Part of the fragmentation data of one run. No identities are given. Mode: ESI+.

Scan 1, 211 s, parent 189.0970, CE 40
moz <- c(58.9953, 68.9826, 69.9834, 70.9800, 86.0963, 86.9930, 87.9940, 88.9899, 91.0535, 105.0034, 106.0042, 110.0092, 123.0129, 129.0202, 129.0397, 130.0183, 130.0405, 144.0816, 147.0249, 147.0499, 148.0273, 148.0504, 149.0466, 165.0616, 166.0608, 173.0621)
intensity <- c(230, 5082, 664, 171, 253, 9999, 1127, 147, 162, 7612, 983, 205, 563, 186, 375, 128, 120, 175, 177, 3484, 141, 664, 150, 673, 160, 144)

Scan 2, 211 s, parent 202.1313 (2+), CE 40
moz <- c(91.0547, 113.9644, 117.0399, 118.0649, 118.9433, 119.0559, 119.0731, 119.9879, 140.0558, 142.0657, 143.0070, 143.0726, 144.0456, 155.9967, 156.0384, 157.0428, 160.0753, 160.1046, 161.0792, 168.1143, 168.6150, 170.0606, 172.6129, 173.1127, 179.9888, 181.6176, 181.6511, 182.1193, 182.6167, 190.6232, 190.6635, 191.1245, 191.6217, 202.1284, 219.9861, 220.9817)
intensity <- c(141, 241, 191, 807, 190, 159, 702, 341, 152, 139, 155, 290, 185, 164, 9999, 809, 3774, 208, 381, 156, 144, 463, 422, 184, 190, 2106, 178, 588, 305, 4807, 168, 1521, 825, 182, 334, 282)

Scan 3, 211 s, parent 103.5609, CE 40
moz <- c(53.0390, 58.0661, 60.0816, 62.0243, 63.0232, 71.0295, 72.0288, 78.0366, 80.0358, 82.0141, 83.0153, 84.0123, 84.9602, 95.0496, 100.0244, 101.0263, 102.0220)
intensity <- c(444, 968, 699, 3696, 425, 9999, 1027, 298, 745, 2566, 421, 368, 457, 817, 3000, 399, 316)

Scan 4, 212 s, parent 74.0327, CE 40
moz <- c(50.1305, 56.0502, 57.0340, 62.0243, 62.5251, 63.0230, 71.0296, 71.5303, 72.0281)
intensity <- c(147, 428, 516, 4035, 579, 533, 9999, 1404, 1374)

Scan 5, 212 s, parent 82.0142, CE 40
moz <- c(53.0190, 55.0548, 56.9654, 62.0243, 71.0295, 78.0372, 80.0349, 82.0141)
intensity <- c(162, 1039, 150, 5561, 9999, 144, 302, 1343)

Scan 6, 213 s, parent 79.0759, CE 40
moz <- c(51.0238, 53.0028, 53.0392, 56.9652, 60.9869, 61.0112, 63.9982, 77.0390)
intensity <- c(1000, 2413, 9999, 1251, 619, 998, 2915, 1462)

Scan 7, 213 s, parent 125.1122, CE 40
moz <- c(79.0537, 84.0112, 84.9600, 98.1012, 102.0223, 106.0734, 107.0795, 108.0441, 125.1122)
intensity <- c(328, 695, 5214, 419, 1211, 1238, 1211, 367, 9999)

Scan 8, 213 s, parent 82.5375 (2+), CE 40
moz <- c(50.5164, 53.0191, 55.0548, 62.0243, 62.5249, 63.0229, 71.0295, 71.5302, 72.0282, 73.5326, 78.0373, 80.0347, 82.5376, 100.0245, 101.0252, 102.0215, 118.0350)
intensity <- c(146, 161, 1272, 4941, 827, 577, 9999, 1907, 1423, 124, 185, 319, 176, 1155, 166, 133, 124)

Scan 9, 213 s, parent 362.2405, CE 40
moz <- c(344.2172, 362.2401)
intensity <- c(94, 9999)

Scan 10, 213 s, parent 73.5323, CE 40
moz <- c(55.0184, 55.0546, 56.0500, 56.0578, 57.0339, 60.4957, 61.0108, 62.0243, 62.5251, 62.9904, 63.0232, 71.0295, 71.5300, 72.0283)
intensity <- c(123, 1493, 332, 163, 246, 108, 676, 3886, 520, 126, 375, 9999, 1676, 1019)

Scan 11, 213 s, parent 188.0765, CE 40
moz <- c(68.9826, 69.9839, 72.0809, 82.0143, 86.9931, 87.9941, 100.0246, 105.0034, 106.0048, 110.0090, 118.0348, 118.0649, 119.0197, 123.0141, 128.0194, 129.0195, 129.0398, 143.0716, 144.0802, 146.0309, 146.0600, 147.0241, 147.0501, 148.0530, 165.0610)
intensity <- c(5878, 159, 147, 274, 9999, 316, 198, 7402, 128, 464, 141, 778, 131, 467, 1144, 251, 467, 150, 348, 362, 1658, 187, 4204, 156, 673)

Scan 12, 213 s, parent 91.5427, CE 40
moz <- c(56.9653, 62.0243, 65.0391, 71.0296, 72.0284, 72.9371, 73.0472, 74.0488, 80.0369, 82.0143)
intensity <- c(1371, 1213, 3140, 2070, 646, 1194, 9999, 593, 595, 3431)

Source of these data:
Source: Homo sapiens
MS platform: Thermo Orbitrap Exploris 120
Method: positive ion mode, C18
Material: whole blood
Sample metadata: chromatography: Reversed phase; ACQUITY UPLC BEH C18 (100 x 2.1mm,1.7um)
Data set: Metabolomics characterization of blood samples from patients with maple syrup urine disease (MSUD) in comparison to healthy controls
